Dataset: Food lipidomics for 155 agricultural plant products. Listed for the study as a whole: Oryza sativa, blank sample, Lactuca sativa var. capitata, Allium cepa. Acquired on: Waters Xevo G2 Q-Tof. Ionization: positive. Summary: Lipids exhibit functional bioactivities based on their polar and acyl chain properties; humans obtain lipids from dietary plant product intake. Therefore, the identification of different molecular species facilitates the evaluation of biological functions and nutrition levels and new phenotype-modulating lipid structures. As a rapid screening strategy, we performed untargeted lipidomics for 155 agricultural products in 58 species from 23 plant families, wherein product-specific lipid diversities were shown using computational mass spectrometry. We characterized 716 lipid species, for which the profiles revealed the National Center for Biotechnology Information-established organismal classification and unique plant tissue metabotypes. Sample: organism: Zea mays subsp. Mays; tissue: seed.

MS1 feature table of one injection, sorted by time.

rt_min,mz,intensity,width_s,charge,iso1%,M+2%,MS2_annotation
4.09,723.5159,4.5e4,6,1,44,-,C38H75O10P [M+H]+
4.09,797.5871,1.1e4,6,-,-,-,
4.09,768.5502,6.4e3,13,-,-,-,
4.09,651.5378,2.9e3,13,-,-,-,
4.13,766.5576,2.6e5,6,-,-,-,PG 34:1; C40H77O10P [M+NH4]+
4.13,742.5315,7.6e4,9,-,-,-,C41H77NO8P+
4.13,749.5313,4.6e4,6,-,-,-,
4.13,786.5752,3.2e4,11,-,-,-,
4.13,704.5219,2.7e4,6,1,42,-,
4.13,770.5686,2.1e4,13,-,-,-,
4.13,578.5215,1.5e4,6,-,-,-,
4.16,934.6443,7.1e5,6,1,54,-,
4.16,937.6518,3.1e4,6,-,-,-,
4.16,758.4782,2.0e4,13,-,-,-,
4.16,880.5892,1.3e4,11,-,-,-,
4.16,730.5396,9.1e3,13,-,-,-,
4.20,758.5678,4.1e6,8,1,52,13,PC 34:2; C42H80NO8P [M+H]+
4.20,816.6221,1.1e4,15,1,49,-,
4.20,760.4924,6.5e3,8,-,-,-,
4.20,690.5048,2.9e3,10,-,-,-,
4.23,960.6604,3.0e5,6,1,58,20,
4.26,784.5840,3.6e6,7,1,51,14,
4.26,785.4856,1.9e4,7,-,-,-,
4.26,785.7389,2.9e3,7,-,-,-,
4.30,717.5240,2.6e5,9,1,28,5,
4.30,842.6371,9.3e3,9,1,59,-,
4.30,784.8142,4.5e3,7,-,-,-,
4.34,796.5910,1.0e6,9,1,49,15,
4.34,910.6444,6.8e4,6,1,51,-,
4.34,838.6219,9.6e3,6,-,-,-,
4.34,800.6045,5.4e3,6,-,-,-,
4.34,780.5692,3.5e3,6,-,-,-,
4.34,817.5242,3.3e3,11,1,64,-,
4.37,742.5355,2.7e5,6,1,47,13,PE 36:3; C41H76NO8P [M+H]+
4.37,810.6009,1.4e4,10,1,54,18,
4.37,652.5453,3.5e3,13,-,-,-,
4.41,734.5675,4.1e4,8,-,-,-,
4.41,413.3764,2.7e4,8,-,-,-,
4.41,773.5851,2.2e4,6,-,-,-,
4.41,941.6148,1.3e4,6,-,-,-,
4.41,736.5784,5.0e3,8,-,-,-,
4.44,936.6594,3.2e5,8,1,56,19,
4.44,768.5725,1.2e5,6,1,48,-,PG 34:0; C40H79O10P [M+NH4]+
4.44,732.5505,4.3e3,10,-,-,-,
4.47,760.5828,2.4e6,8,1,47,12,PC 34:1; C42H82NO8P [M+H]+
4.47,818.6341,1.2e4,10,-,-,-,
4.51,962.6747,1.3e5,10,1,58,21,
4.51,772.5900,1.1e5,8,-,-,-,
4.51,774.5980,1.7e4,6,-,-,-,
4.51,814.6034,2.3e3,8,-,-,-,
4.55,786.5977,2.3e6,8,1,47,13,C44H85NO8P+
4.55,845.6540,6.4e3,6,1,33,-,
4.55,809.5812,2.9e3,6,1,52,-,
4.58,720.5449,4.9e3,12,1,13,-,
4.61,798.6059,7.7e5,8,1,50,15,
4.61,619.5281,1.5e4,8,1,37,12,
4.61,840.6356,8.1e3,6,-,-,-,
4.61,988.6886,2.9e3,6,-,-,-,
4.65,803.5637,1.1e4,12,-,-,-,
4.68,770.6118,9.5e4,12,-,-,-,C44H84NO9+
4.68,812.6141,4.7e4,8,1,53,15,PC 38:3; C46H86NO8P [M+H]+
4.68,744.5510,2.6e4,8,1,47,15,
4.68,808.5720,4.0e3,14,-,-,-,
4.71,632.5233,6.6e4,8,1,45,-,C39H66O5 [M+NH4]+
4.71,775.5979,2.4e3,10,-,-,-,
4.75,748.5922,3.2e4,6,-,-,-,
4.75,938.6762,1.7e4,6,-,-,-,
4.82,774.6078,1.1e5,8,1,51,15,
4.82,780.5668,1.0e4,10,-,-,-,
4.82,595.5890,4.4e3,6,-,-,-,
4.82,763.5988,3.9e3,8,1,39,-,
4.82,796.6140,2.6e3,12,-,-,-,
4.85,964.6930,2.2e4,8,-,-,-,
4.85,772.6266,8.3e3,8,-,-,-,
4.85,970.6514,4.5e3,8,-,-,-,
4.91,800.6233,2.7e5,7,1,53,17,
4.91,788.6158,8.8e4,11,1,49,15,PC 36:1; C44H86NO8P [M+H]+
4.91,805.5785,2.1e4,7,1,45,-,
4.94,608.5244,5.2e4,10,1,43,10,
4.97,816.6553,4.3e4,8,1,51,-,
4.97,634.4026,5.9e3,12,-,-,-,
4.97,815.6367,4.5e3,16,-,-,-,
5.01,634.5405,1.3e6,8,1,43,11,
5.01,675.5661,3.0e4,8,1,53,-,
5.01,639.4958,2.5e4,10,1,40,10,
5.01,617.5138,1.8e4,10,1,47,-,
5.01,655.4701,1.6e4,10,1,41,-,
5.01,648.5563,7.0e3,11,1,54,-,
5.01,990.7070,3.9e3,10,-,-,-,
5.01,725.4125,2.8e3,10,-,-,-,
5.04,599.5037,1.4e4,8,1,46,-,
5.04,778.6318,4.7e3,9,-,-,-,
5.08,814.6333,9.4e3,15,-,-,-,
5.08,118.0870,6.5e3,213,-,-,-,
5.11,584.5259,1.0e4,8,1,37,-,
5.14,798.6459,2.1e4,6,1,54,15,
5.14,820.6279,6.1e3,5,1,43,-,
5.15,818.6723,2.3e3,5,-,-,-,
5.18,772.5847,7.0e3,7,-,-,-,
5.18,776.6253,5.4e3,5,1,54,-,
5.22,680.4794,3.5e4,6,1,50,-,
5.22,663.4536,3.0e4,6,1,44,-,
5.22,631.4697,1.3e4,8,-,-,-,
5.22,730.6349,9.4e3,4,-,-,-,
5.22,713.6055,7.0e3,7,-,-,-,
5.22,721.5066,6.4e3,6,-,-,-,
5.22,624.5610,5.7e3,8,1,37,-,
5.22,690.5032,2.8e3,16,-,-,-,
5.22,760.5878,2.6e3,21,-,-,-,
5.25,610.5400,1.0e6,8,1,39,9,DG 34:2; C37H68O5 [M+NH4]+
5.25,615.4957,2.4e4,8,1,45,-,
5.25,651.5679,2.0e4,8,1,47,-,
5.25,593.5145,1.4e4,8,1,39,-,
5.25,313.2741,1.1e4,8,-,-,-,
5.25,337.2728,6.9e3,14,-,-,-,
5.25,579.4371,3.6e3,6,-,-,-,
5.28,714.5063,4.6e3,99,-,-,-,
5.28,802.6430,4.5e3,8,-,-,-,
5.32,636.5559,1.5e6,12,1,42,11,DG 36:3; C39H70O5 [M+NH4]+
5.32,565.5670,4.4e4,8,1,45,-,
5.32,677.5815,2.8e4,10,-,-,-,
5.32,575.5034,2.6e4,10,1,47,-,
5.32,636.8903,2.4e3,6,-,-,-,
5.35,641.5128,2.2e4,10,1,48,-,
5.35,619.5289,1.7e4,10,-,-,-,
5.35,657.4856,1.3e4,10,1,33,-,
5.38,676.5501,4.6e4,6,-,-,-,
5.38,601.5196,3.1e4,8,1,43,-,
5.38,650.5703,6.5e3,9,-,-,-,
5.38,554.4469,2.6e3,10,-,-,-,
5.42,552.4318,6.4e3,14,1,51,-,
5.42,593.4595,4.9e3,7,-,-,-,
5.42,816.6414,2.2e3,11,-,-,-,
5.46,844.6864,9.4e4,8,1,53,17,C48H93NO10 [M+H]+
5.47,866.6680,8.9e3,7,1,57,-,
5.47,1018.7375,3.1e3,9,1,60,-,
5.49,586.5411,6.7e4,8,1,38,8,DG 32:0; C35H68O5 [M+NH4]+
5.49,624.5556,1.1e4,7,1,39,-,C38H74NO5+
5.49,569.5142,3.7e3,9,1,39,-,
5.49,607.4688,3.3e3,4,-,-,-,
5.51,591.4975,5.9e3,7,1,37,-,
5.57,612.5561,3.7e5,8,1,41,10,DG 34:1; C37H70O5 [M+NH4]+
5.57,617.5114,1.7e4,6,1,41,-,
5.57,551.5040,1.3e4,7,1,38,-,
5.57,313.2748,5.7e3,10,1,21,-,
5.57,1186.0161,3.6e3,7,-,-,-,
5.57,634.4908,3.3e3,6,-,-,-,
5.57,657.6208,3.3e3,4,-,-,-,
5.57,627.5713,2.8e3,12,1,23,-,
5.57,613.4872,2.5e3,8,-,-,-,
5.60,595.5304,1.3e4,8,1,38,-,
5.60,653.5799,1.1e4,13,1,49,10,
5.60,842.6581,5.3e3,5,-,-,-,
5.63,827.6801,1.6e4,8,1,27,-,
5.66,638.5715,8.1e5,9,1,43,11,DG 36:2; C39H72O5 [M+NH4]+
5.66,577.5191,2.7e4,8,1,38,-,
5.66,1019.7788,1.6e4,9,1,47,-,
5.66,621.5458,1.5e4,11,1,44,-,
5.66,339.2903,1.3e4,11,-,-,-,
5.66,1002.7482,6.3e3,6,1,68,-,
5.66,840.6702,2.8e3,8,1,49,-,
5.70,858.7023,7.9e3,7,-,-,-,
5.73,659.5033,9.1e3,11,1,42,20,
5.73,652.5861,5.5e3,8,-,-,-,
5.73,754.6549,2.3e3,12,1,31,-,
5.75,678.5673,3.1e4,6,-,-,-,
5.75,603.5352,2.9e4,6,1,39,7,
5.75,643.5284,1.7e4,14,1,50,10,
5.81,664.5875,1.8e4,8,1,42,9,DG 38:3; C41H74O5 [M+NH4]+
5.82,593.5954,1.2e4,6,-,-,-,
5.85,790.6551,3.1e3,9,1,37,-,
5.87,854.6856,2.3e4,5,1,57,-,
5.87,816.6682,8.4e3,6,1,57,-,
5.87,859.6422,4.6e3,6,-,-,-,
5.87,840.6801,2.3e3,6,-,-,-,
5.89,682.6341,2.4e4,6,1,46,9,
5.89,995.7778,1.4e4,7,1,61,-,
5.89,978.7495,7.8e3,7,1,46,-,
5.89,1000.7358,3.0e3,5,1,74,-,
5.89,228.1969,2.5e3,96,1,10,-,
5.92,690.5245,2.2e3,10,-,-,-,
5.92,876.7292,3.1e3,4,-,-,-,
5.93,391.2836,9.8e3,215,-,-,-,
5.93,876.7236,3.3e3,6,-,-,-,
5.94,1004.7751,4.7e3,5,1,67,-,
5.94,279.1600,2.6e3,72,-,-,-,
5.94,894.7014,2.4e3,6,1,74,-,
5.95,872.7170,1.2e4,5,1,55,16,C50H97NO10 [M+H]+
5.95,419.3154,4.2e3,139,-,-,-,
5.95,1026.7550,2.4e3,3,-,-,-,
5.96,1021.7940,1.1e4,6,1,72,23,
5.98,1046.7785,6.5e3,6,1,82,37,
5.98,1051.7257,6.4e3,5,1,65,20,
6.00,615.5754,5.7e3,8,-,-,-,
6.01,842.6864,3.3e4,7,1,62,21,C52H92NO7+
6.01,847.6418,5.2e3,8,1,63,17,
6.03,654.5664,6.7e3,6,1,51,-,
6.03,1026.7699,5.3e3,6,1,59,-,
6.03,392.2872,3.1e3,191,-,-,-,
6.04,614.5725,1.6e4,9,-,-,-,C37H72O5 [M+NH4]+
6.04,854.6869,8.3e3,4,1,49,-,
6.07,684.6509,4.0e4,7,1,50,-,
6.07,830.6857,3.6e4,7,1,61,15,C51H92NO7+
6.07,517.2960,2.5e4,7,1,30,92,
6.07,654.6378,7.6e3,5,-,-,-,
6.07,690.5048,3.5e3,52,-,-,-,
6.07,580.5355,2.6e3,5,-,-,-,
6.11,641.5909,2.8e4,7,1,24,-,
6.11,680.5830,2.0e4,5,-,-,-,C41H78NO6+
6.11,870.6954,1.1e4,11,1,52,-,
6.11,645.5386,3.3e3,7,1,38,-,
6.11,149.0239,2.4e3,129,-,-,-,
6.16,856.7011,9.3e4,6,1,62,21,C53H94NO7+
6.16,828.6464,1.3e4,6,1,54,-,PE 42:2; C47H90NO8P [M+H]+
6.16,861.6574,7.1e3,6,-,-,-,
6.18,997.7925,7.5e3,6,1,75,26,
6.18,904.7536,3.6e3,9,1,29,-,
6.21,1072.8012,3.6e3,5,-,-,-,
6.22,930.7737,6.5e3,8,1,75,29,
6.24,818.6854,5.7e4,6,1,54,16,Glucopyranoside; (3beta;24R)-ergost-5-en-3-yl; 6-hexadecanoate; C50H88O7 [M+NH4]+
6.24,1002.7709,8.6e3,7,1,60,24,
6.24,823.6407,6.3e3,7,1,60,-,
6.24,1023.8062,5.7e3,8,1,64,22,
6.24,1006.7805,2.7e3,6,-,-,-,
6.26,666.6030,2.2e4,6,1,43,-,C41H80NO5+
6.26,830.6832,1.4e4,6,1,63,-,C51H92NO7+
6.26,624.6275,2.3e3,6,1,35,-,
6.31,228.1965,2.4e3,18,1,27,-,
6.33,668.6544,8.1e4,7,1,45,13,
6.33,844.7026,1.8e4,6,1,61,20,
6.33,698.6623,6.1e3,7,1,32,-,
6.33,690.6337,5.0e3,5,-,-,-,
6.33,871.5742,3.1e3,7,-,-,-,
6.35,904.7632,3.1e3,10,1,68,-,
6.37,1022.7831,2.8e3,5,-,-,-,
6.40,832.7016,1.4e5,6,1,61,18,Sitoindoside I; C51H90O7 [M+NH4]+
6.40,1196.8834,3.5e3,7,1,97,-,
6.41,1048.8006,2.2e4,6,1,73,-,
6.41,837.6572,9.3e3,7,1,54,-,
6.41,930.7732,7.0e3,8,-,-,-,
6.41,710.6652,4.1e3,4,1,53,-,
6.44,872.7085,4.8e3,8,1,56,16,
6.44,910.7533,2.4e3,3,1,61,-,
6.46,978.7710,1.0e4,7,1,62,-,*OCC(COP(=O)(O)OCC(CO)O*)O* with * = 3 chains; 48:0 in total; C54H105O11P [M+NH4]+
6.46,979.7704,5.4e3,7,-,-,-,
6.46,1074.8070,3.5e3,7,1,69,-,
6.49,642.6020,3.2e3,11,-,-,-,
6.50,858.7166,4.2e4,6,1,61,20,C53H96NO7+
6.50,863.6727,7.0e3,6,1,60,-,
6.53,1004.7871,3.9e3,6,-,-,-,
6.53,652.6588,3.8e3,5,1,51,11,
6.54,928.7641,4.4e3,8,1,61,-,
6.54,744.5932,2.9e3,4,1,44,-,
6.56,835.7164,4.9e3,3,1,32,9,
6.57,682.6701,8.1e3,4,1,52,10,
6.57,712.6796,7.2e3,5,1,40,-,
6.57,1172.8731,3.9e3,3,1,59,23,
6.60,886.7489,1.9e4,7,1,66,24,
6.60,668.6202,6.2e3,9,-,-,-,
6.60,927.7947,2.3e3,5,-,-,-,
6.62,1029.7594,5.0e3,6,1,101,-,
6.62,898.7270,2.9e3,9,1,64,-,
6.62,1056.8014,2.6e3,7,1,79,-,
6.62,228.1946,2.4e3,11,-,-,-,
6.64,912.7647,4.8e4,6,1,61,-,C57H102NO7+
6.64,1024.8034,2.1e4,6,1,69,25,C59H110NO12+
6.64,953.7905,3.5e3,8,1,79,-,
6.64,877.7364,2.7e3,6,1,67,-,
6.66,917.7228,2.7e3,7,1,77,-,
6.66,669.6256,2.3e3,6,1,24,-,
6.71,1050.8180,3.7e3,6,-,-,-,
6.72,170.1296,3.1e3,177,-,-,-,
6.72,932.7901,2.7e3,18,1,54,-,
6.72,846.7241,2.7e3,7,1,85,19,
6.72,1051.8165,2.4e3,6,-,-,-,
6.75,903.5432,3.2e3,6,1,61,108,
6.75,858.7192,2.7e3,7,1,62,-,
6.77,814.6704,2.4e4,6,1,58,17,
6.77,652.6599,4.2e3,6,-,-,-,
6.77,695.6409,2.3e3,7,-,-,-,
6.78,914.7809,1.3e5,6,1,65,23,C57H104NO7+
6.78,919.7373,1.0e4,7,1,62,-,
6.78,955.7999,7.5e3,9,1,70,22,
6.78,904.7594,4.6e3,9,1,49,-,
6.78,547.5095,4.6e3,7,1,42,-,
6.80,955.8108,7.7e3,6,1,69,22,
6.80,910.7499,5.8e3,12,1,53,-,
6.80,935.7068,4.3e3,8,-,-,-,
6.80,928.7918,2.3e3,20,-,-,-,
6.82,1032.8039,3.5e3,7,-,-,-,
6.83,696.6848,9.3e3,6,1,51,-,
6.83,905.7715,2.3e3,5,-,-,-,
6.87,1058.8211,1.2e4,5,1,74,-,
6.87,930.7804,1.1e4,7,1,62,-,
6.87,862.7490,7.4e3,8,-,-,-,
6.87,911.7444,4.0e3,9,-,-,-,
6.89,888.7631,4.2e4,8,1,55,-,
6.89,860.7317,7.7e3,5,1,58,-,
6.89,891.7776,3.8e3,5,-,-,-,
6.89,929.7999,2.4e3,12,-,-,-,
6.91,893.7161,3.5e3,11,1,63,-,
6.94,879.7417,3.2e3,9,1,74,-,
6.97,912.7632,2.6e4,5,1,66,-,
6.97,953.7881,2.5e3,3,-,-,-,
7.03,895.7326,3.8e3,14,1,64,21,
7.05,890.7779,4.9e4,6,1,57,-,C55H100O7 [M+NH4]+
7.05,931.8053,4.3e3,12,-,-,-,
7.07,1039.7756,5.5e3,5,-,-,-,
7.07,906.7734,3.8e3,7,1,57,21,
7.09,916.7948,1.1e5,7,1,64,20,C57H106NO7+
7.09,1034.8210,2.4e4,6,1,79,-,
7.09,864.7654,9.3e3,11,1,73,25,
7.09,957.8209,6.4e3,9,1,56,29,
7.09,937.7215,3.0e3,11,-,-,-,
7.09,930.8177,2.4e3,9,-,-,-,
7.11,921.7502,7.6e3,7,1,65,-,
7.15,953.7939,2.3e3,11,-,-,-,
7.18,912.7644,3.3e4,8,1,65,-,
7.18,886.7461,1.9e4,8,1,55,-,
7.18,1060.8378,1.3e4,7,1,81,29,
7.18,1065.7934,4.3e3,6,1,46,-,
7.18,932.7992,4.3e3,17,1,69,-,
7.18,895.7412,2.7e3,11,1,36,-,
7.23,788.6764,8.7e3,6,1,55,-,
7.23,863.7458,2.6e3,6,-,-,-,
7.25,722.6650,6.9e3,6,1,57,-,
7.25,881.7558,2.3e3,9,-,-,-,
7.31,1010.8209,1.7e4,5,-,-,-,
7.34,812.6534,8.5e4,7,1,61,20,
7.34,892.7941,3.3e4,7,1,59,19,
7.34,933.8281,2.5e3,13,1,76,-,
7.37,1036.8389,2.2e4,5,1,70,-,
7.37,944.8247,1.4e4,7,1,63,20,
7.37,1041.7959,4.3e3,7,-,-,-,
7.40,918.8110,8.1e4,9,1,69,24,
7.40,923.7618,5.3e3,7,-,-,-,
7.40,959.8416,4.0e3,8,1,77,-,
7.40,866.7794,3.3e3,13,1,42,26,
7.40,924.7763,2.8e3,7,-,-,-,
7.40,939.7355,2.4e3,8,-,-,-,
7.43,888.7636,3.3e4,10,1,61,-,C55H102NO7+
7.43,862.7494,5.5e3,23,1,64,-,
7.43,919.7176,2.7e3,15,1,57,-,
7.45,1062.8490,9.9e3,5,1,61,-,
7.45,929.7993,2.8e3,11,1,75,-,
7.47,914.7785,7.1e4,10,1,62,-,C57H104NO7+
7.47,955.8032,5.4e3,10,1,62,-,
7.50,147.9321,2.6e3,65,-,-,-,
7.50,764.6650,2.2e3,6,1,59,-,
7.53,540.4670,7.0e3,8,-,-,-,
7.55,790.6896,4.6e3,6,1,61,15,
7.55,866.7719,2.8e3,3,1,38,-,
7.55,279.1594,2.5e3,78,-,-,-,
7.56,917.7954,1.9e4,6,-,-,-,
7.56,957.8143,3.4e3,6,-,-,-,
7.59,1017.7855,2.7e3,4,1,51,-,
7.59,678.5803,2.4e3,7,1,49,-,
7.59,228.1959,2.4e3,70,-,-,-,
7.60,1012.8337,7.2e3,5,1,68,25,
7.60,942.8066,4.0e3,4,1,55,-,
7.62,616.5663,3.5e3,6,-,-,-,
7.63,920.8213,1.0e4,12,1,61,20,
7.64,890.7764,2.6e4,14,1,60,-,
7.64,816.7029,8.7e3,5,1,50,-,
7.66,892.7378,5.6e4,5,1,60,20,TG 54:8; C57H94O6 [M+NH4]+
7.66,946.8368,1.1e4,5,1,59,18,
7.66,1038.8470,8.2e3,6,1,58,18,
7.66,864.7614,5.7e3,9,1,71,-,
7.66,538.4492,5.2e3,12,1,43,-,
7.66,931.8131,3.7e3,4,-,-,-,
7.66,933.7704,3.2e3,7,-,-,-,
7.66,897.6954,2.7e3,5,1,59,-,
7.71,916.7926,4.7e4,9,1,65,-,C57H106NO7+
7.71,957.8199,4.0e3,9,1,74,29,
7.71,972.8552,2.8e3,7,1,70,22,
7.71,750.6889,2.6e3,5,-,-,-,
7.72,666.5782,4.0e3,7,1,46,-,
7.72,170.1285,2.8e3,53,-,-,-,
7.72,855.7247,2.4e3,4,1,25,-,
7.72,251.1862,2.3e3,16,-,-,-,
7.74,1064.8627,3.0e3,7,-,-,-,
7.74,921.7436,2.6e3,11,-,-,-,
7.75,692.5953,5.8e3,5,1,47,-,
7.75,419.3146,4.0e3,79,1,37,-,
7.75,880.7400,2.5e3,5,-,-,-,
7.77,121.1233,2.7e3,204,-,-,-,
7.78,536.4366,4.7e3,12,1,37,-,
7.78,946.7710,3.4e3,5,1,58,-,
7.80,842.7197,8.3e3,7,1,61,18,
7.82,766.6922,2.9e3,8,1,50,-,
7.85,870.7427,7.9e3,14,1,28,-,
7.85,942.8087,5.7e3,7,-,-,-,
7.88,792.7053,7.1e3,7,1,62,18,
7.88,922.8398,2.8e3,7,1,53,-,
7.89,868.7363,3.6e4,9,1,60,-,TG 52:6; C55H94O6 [M+NH4]+
7.89,866.7704,2.7e3,9,-,-,-,
7.90,909.7605,3.3e3,12,1,55,29,
7.93,894.7519,6.7e5,8,1,62,21,
7.93,935.7784,2.9e4,10,1,67,-,
7.93,892.7931,1.4e4,6,1,63,-,
